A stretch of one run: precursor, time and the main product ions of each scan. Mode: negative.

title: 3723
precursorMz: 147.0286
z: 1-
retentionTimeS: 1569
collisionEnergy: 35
mz: [147.028, 124.418, 91.242, 89.792, 73.089, 68.833]
intensity: [100, 50, 68, 58, 44, 50]

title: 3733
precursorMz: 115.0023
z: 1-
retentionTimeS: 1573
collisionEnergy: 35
mz: [115.002, 71.049, 71.012, 68.994, 63.012]
intensity: [10, 15, 100, 14, 5]

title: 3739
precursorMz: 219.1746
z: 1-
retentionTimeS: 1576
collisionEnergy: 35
mz: [219.271, 219.247, 219.175, 219.132, 219.114, 219.091]
intensity: [1, 1, 100, 1, 1, 1]

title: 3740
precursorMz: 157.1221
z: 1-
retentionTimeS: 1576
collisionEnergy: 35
mz: [157.122, 149.986, 140.071, 113.096, 113.059, 110.047, 90.970, 58.032]
intensity: [100, 2, 3, 4, 13, 3, 8, 2]

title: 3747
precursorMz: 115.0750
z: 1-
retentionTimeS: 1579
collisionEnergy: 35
mz: [115.075, 71.049, 71.012, 68.994]
intensity: [68, 22, 100, 19]

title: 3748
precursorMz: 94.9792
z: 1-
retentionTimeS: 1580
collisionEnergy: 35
mz: [94.979, 76.969]
intensity: [74, 100]

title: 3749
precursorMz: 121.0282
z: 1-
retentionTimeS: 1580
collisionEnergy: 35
mz: [121.028, 94.992, 93.033]
intensity: [100, 20, 23]

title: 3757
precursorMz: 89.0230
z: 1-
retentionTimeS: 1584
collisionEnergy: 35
mz: [89.023, 73.010, 59.012]
intensity: [100, 8, 3]

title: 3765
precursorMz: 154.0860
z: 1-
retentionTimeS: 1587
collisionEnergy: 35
mz: [154.086, 149.599, 127.025, 92.934, 76.612, 56.244, 54.491]
intensity: [100, 7, 10, 6, 6, 5, 5]

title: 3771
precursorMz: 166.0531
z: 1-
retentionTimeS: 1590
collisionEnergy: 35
mz: [166.053, 140.977, 122.966, 80.964, 79.956, 68.994]
intensity: [100, 1, 1, 3, 40, 6]

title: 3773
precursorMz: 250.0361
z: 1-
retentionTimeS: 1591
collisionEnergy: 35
mz: [179.169, 166.053, 164.109, 132.133, 79.956, 76.041]
intensity: [2, 100, 2, 2, 3, 2]

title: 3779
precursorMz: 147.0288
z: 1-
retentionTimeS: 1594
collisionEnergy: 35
mz: [147.029, 82.139, 73.924, 71.781, 69.469, 65.163, 60.820, 53.516]
intensity: [100, 61, 56, 48, 56, 42, 56, 51]

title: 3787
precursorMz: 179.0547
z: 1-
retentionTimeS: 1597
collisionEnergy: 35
mz: [179.054, 159.473, 142.078, 129.224, 91.243, 71.262, 69.081, 59.525, 56.115, 55.194]
intensity: [90, 54, 47, 44, 100, 42, 52, 41, 33, 41]

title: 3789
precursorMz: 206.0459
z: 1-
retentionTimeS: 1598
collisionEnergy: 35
mz: [166.053, 154.909, 131.930, 96.964, 79.956, 54.927]
intensity: [100, 2, 2, 2, 6, 1]

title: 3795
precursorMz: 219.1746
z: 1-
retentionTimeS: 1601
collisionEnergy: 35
mz: [219.263, 219.209, 219.175, 219.130, 219.097, 219.075]
intensity: [1, 1, 100, 1, 1, 1]

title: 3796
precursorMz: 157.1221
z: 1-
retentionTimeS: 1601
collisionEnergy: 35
mz: [157.122, 115.027, 113.059, 111.996, 97.063, 90.970, 63.063]
intensity: [100, 3, 10, 3, 3, 10, 2]

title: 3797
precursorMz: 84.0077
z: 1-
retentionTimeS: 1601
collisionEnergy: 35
mz: [61.111, 51.118]
intensity: [100, 77]

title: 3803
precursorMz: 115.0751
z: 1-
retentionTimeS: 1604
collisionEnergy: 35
mz: [115.075, 71.049, 71.012, 68.994]
intensity: [49, 13, 100, 10]

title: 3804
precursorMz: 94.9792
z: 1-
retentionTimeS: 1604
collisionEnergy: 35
mz: [94.979, 76.969]
intensity: [73, 100]

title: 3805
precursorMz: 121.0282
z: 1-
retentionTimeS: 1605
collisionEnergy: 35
mz: [121.028, 94.992, 93.033, 79.956, 60.006]
intensity: [100, 18, 23, 9, 6]

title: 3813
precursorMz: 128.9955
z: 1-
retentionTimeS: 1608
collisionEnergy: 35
mz: [128.996, 103.041, 85.028, 68.994, 58.992]
intensity: [100, 2, 5, 83, 87]

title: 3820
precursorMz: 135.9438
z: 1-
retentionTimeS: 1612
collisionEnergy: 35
mz: [135.944, 119.921, 109.941, 94.979]
intensity: [63, 2, 100, 4]

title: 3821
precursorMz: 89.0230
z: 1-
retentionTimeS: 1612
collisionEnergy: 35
mz: [89.023, 73.010, 72.894, 63.976]
intensity: [100, 7, 3, 4]

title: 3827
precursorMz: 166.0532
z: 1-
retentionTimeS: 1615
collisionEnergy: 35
mz: [166.053, 140.977, 122.966, 80.964, 79.956, 79.935, 68.994, 60.992]
intensity: [100, 1, 2, 3, 36, 1, 5, 1]

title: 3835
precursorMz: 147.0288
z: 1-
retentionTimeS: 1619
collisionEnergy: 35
mz: [147.027, 91.244, 59.012]
intensity: [100, 54, 64]

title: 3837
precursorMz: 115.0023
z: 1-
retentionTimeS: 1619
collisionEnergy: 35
mz: [115.002, 101.978, 94.903, 71.049, 71.012, 68.994, 59.013]
intensity: [13, 7, 6, 16, 100, 12, 7]

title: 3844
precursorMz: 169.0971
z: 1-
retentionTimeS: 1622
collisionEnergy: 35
mz: [169.097, 142.086, 125.096, 104.920, 72.034, 71.012, 68.013]
intensity: [100, 2, 4, 2, 2, 5, 2]

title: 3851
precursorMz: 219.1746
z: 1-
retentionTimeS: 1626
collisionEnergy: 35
mz: [219.252, 219.210, 219.175, 219.116, 219.087]
intensity: [1, 1, 100, 1, 1]

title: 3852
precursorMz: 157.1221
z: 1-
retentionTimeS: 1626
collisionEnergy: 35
mz: [157.122, 134.972, 113.059, 106.991, 90.970, 87.924]
intensity: [100, 3, 15, 3, 17, 3]

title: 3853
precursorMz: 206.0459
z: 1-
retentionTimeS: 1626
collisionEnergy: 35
mz: [167.056, 166.053, 166.032, 165.995, 92.089, 79.956, 56.994]
intensity: [2, 100, 2, 2, 2, 7, 1]

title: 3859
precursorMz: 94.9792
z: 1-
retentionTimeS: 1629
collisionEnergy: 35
mz: [94.979, 76.969]
intensity: [76, 100]

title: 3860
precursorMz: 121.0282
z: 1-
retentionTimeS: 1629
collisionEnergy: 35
mz: [121.028, 94.992, 93.033, 79.956, 66.930]
intensity: [100, 18, 18, 8, 6]

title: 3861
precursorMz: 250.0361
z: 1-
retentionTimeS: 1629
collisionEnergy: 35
mz: [206.046, 166.053, 101.918, 97.009, 79.956]
intensity: [2, 100, 1, 1, 3]

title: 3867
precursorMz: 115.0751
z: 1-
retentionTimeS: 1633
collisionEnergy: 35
mz: [115.075, 71.049, 71.012, 68.994, 66.934, 51.920]
intensity: [39, 11, 100, 9, 4, 4]

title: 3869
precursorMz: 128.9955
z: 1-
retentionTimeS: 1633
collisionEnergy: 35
mz: [128.996, 85.065, 85.028, 71.043, 68.994, 58.992]
intensity: [100, 2, 6, 2, 67, 78]

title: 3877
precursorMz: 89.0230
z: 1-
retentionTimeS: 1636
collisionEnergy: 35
mz: [89.023, 78.012, 73.010, 70.087, 59.012]
intensity: [100, 4, 9, 4, 5]

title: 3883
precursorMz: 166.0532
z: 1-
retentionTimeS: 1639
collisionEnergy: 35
mz: [166.053, 140.977, 122.966, 80.964, 79.956, 68.994]
intensity: [100, 1, 1, 3, 34, 5]

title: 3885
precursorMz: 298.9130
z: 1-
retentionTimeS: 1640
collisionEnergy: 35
mz: [298.912, 280.903, 259.104, 254.217, 245.100, 232.924, 214.913, 214.895, 174.002, 166.053, 90.060]
intensity: [20, 100, 10, 5, 5, 14, 27, 5, 5, 5, 5]

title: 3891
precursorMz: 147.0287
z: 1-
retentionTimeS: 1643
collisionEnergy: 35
mz: [147.028, 85.028, 72.067, 70.030, 61.987]
intensity: [100, 44, 36, 35, 44]

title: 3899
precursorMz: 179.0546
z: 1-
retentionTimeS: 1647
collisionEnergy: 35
mz: [179.056, 161.043, 134.973, 87.008]
intensity: [99, 100, 76, 92]

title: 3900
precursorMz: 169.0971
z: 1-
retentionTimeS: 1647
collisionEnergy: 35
mz: [169.097, 140.070, 130.900, 125.095, 71.012, 70.032, 70.028, 68.013]
intensity: [100, 3, 2, 4, 7, 2, 2, 2]

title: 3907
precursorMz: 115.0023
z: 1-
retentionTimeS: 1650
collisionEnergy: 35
mz: [115.003, 95.902, 71.049, 71.012, 68.994]
intensity: [10, 6, 11, 100, 13]

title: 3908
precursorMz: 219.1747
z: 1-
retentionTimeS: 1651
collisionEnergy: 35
mz: [219.268, 219.175, 219.131, 219.118, 219.093]
intensity: [1, 100, 1, 1, 1]

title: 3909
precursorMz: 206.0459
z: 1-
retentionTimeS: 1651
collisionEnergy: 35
mz: [174.114, 167.056, 166.115, 166.053, 165.999, 83.034, 79.956, 74.992, 56.994]
intensity: [1, 2, 2, 100, 2, 1, 7, 1, 1]

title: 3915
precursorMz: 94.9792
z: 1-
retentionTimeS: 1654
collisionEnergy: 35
mz: [94.979, 76.969]
intensity: [75, 100]

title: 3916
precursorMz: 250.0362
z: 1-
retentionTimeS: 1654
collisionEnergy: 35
mz: [212.210, 166.053, 165.995, 79.956, 67.084]
intensity: [1, 100, 2, 3, 1]

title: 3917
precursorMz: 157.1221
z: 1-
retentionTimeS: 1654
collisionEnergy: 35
mz: [157.122, 130.150, 126.903, 113.059, 90.970, 54.910]
intensity: [100, 3, 3, 12, 18, 3]

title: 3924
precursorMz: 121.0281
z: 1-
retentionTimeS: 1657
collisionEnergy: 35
mz: [121.028, 115.991, 94.992, 93.033, 79.956, 63.902]
intensity: [100, 10, 17, 27, 12, 8]

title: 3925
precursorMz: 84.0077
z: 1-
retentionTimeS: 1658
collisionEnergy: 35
mz: [78.032, 70.706, 62.467, 51.339, 50.920]
intensity: [92, 100, 98, 71, 79]

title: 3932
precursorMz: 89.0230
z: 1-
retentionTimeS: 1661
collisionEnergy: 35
mz: [89.023, 73.010, 59.013]
intensity: [100, 9, 4]

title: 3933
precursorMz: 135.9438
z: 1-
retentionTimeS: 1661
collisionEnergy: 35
mz: [135.944, 109.941, 98.060]
intensity: [75, 100, 3]

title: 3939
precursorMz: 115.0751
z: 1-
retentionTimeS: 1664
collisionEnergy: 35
mz: [115.075, 86.107, 71.049, 71.012, 68.994]
intensity: [44, 7, 14, 100, 16]

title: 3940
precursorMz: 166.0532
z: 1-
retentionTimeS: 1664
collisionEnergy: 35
mz: [166.053, 140.977, 122.966, 80.964, 79.976, 79.956, 68.994]
intensity: [100, 1, 2, 3, 1, 36, 4]

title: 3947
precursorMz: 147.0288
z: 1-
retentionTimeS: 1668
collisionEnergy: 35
mz: [147.028, 87.007, 61.987]
intensity: [100, 75, 50]

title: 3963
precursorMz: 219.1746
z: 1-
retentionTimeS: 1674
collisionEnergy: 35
mz: [219.256, 219.220, 219.175, 219.116, 219.081]
intensity: [1, 1, 100, 1, 1]

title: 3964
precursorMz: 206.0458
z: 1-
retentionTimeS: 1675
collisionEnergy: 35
mz: [166.053, 166.032, 165.992, 79.956]
intensity: [100, 2, 2, 6]

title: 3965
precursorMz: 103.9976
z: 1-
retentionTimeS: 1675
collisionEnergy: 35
mz: [103.998, 86.412, 83.980, 82.835, 76.307, 65.212, 63.782, 60.008]
intensity: [5, 4, 5, 6, 5, 4, 4, 100]

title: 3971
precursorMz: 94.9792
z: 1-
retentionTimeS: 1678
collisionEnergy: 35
mz: [94.979, 76.969]
intensity: [77, 100]

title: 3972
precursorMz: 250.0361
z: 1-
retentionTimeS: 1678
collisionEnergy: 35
mz: [166.111, 166.053, 105.926, 79.956]
intensity: [2, 100, 1, 3]

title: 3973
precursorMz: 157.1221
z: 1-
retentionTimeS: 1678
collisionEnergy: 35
mz: [157.122, 114.091, 113.060, 90.975, 90.970, 74.993, 59.038]
intensity: [100, 3, 15, 4, 20, 4, 3]

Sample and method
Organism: Mus musculus
Acquired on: Thermo Q Exactive Orbitrap
Genotype: wild type dam
Health: normal pregnancy (euglycemic)
Treatment: 13C-glucose infusion of dam for 3 hours
Time: embryonic day 15
Material: fetal brain
Dataset: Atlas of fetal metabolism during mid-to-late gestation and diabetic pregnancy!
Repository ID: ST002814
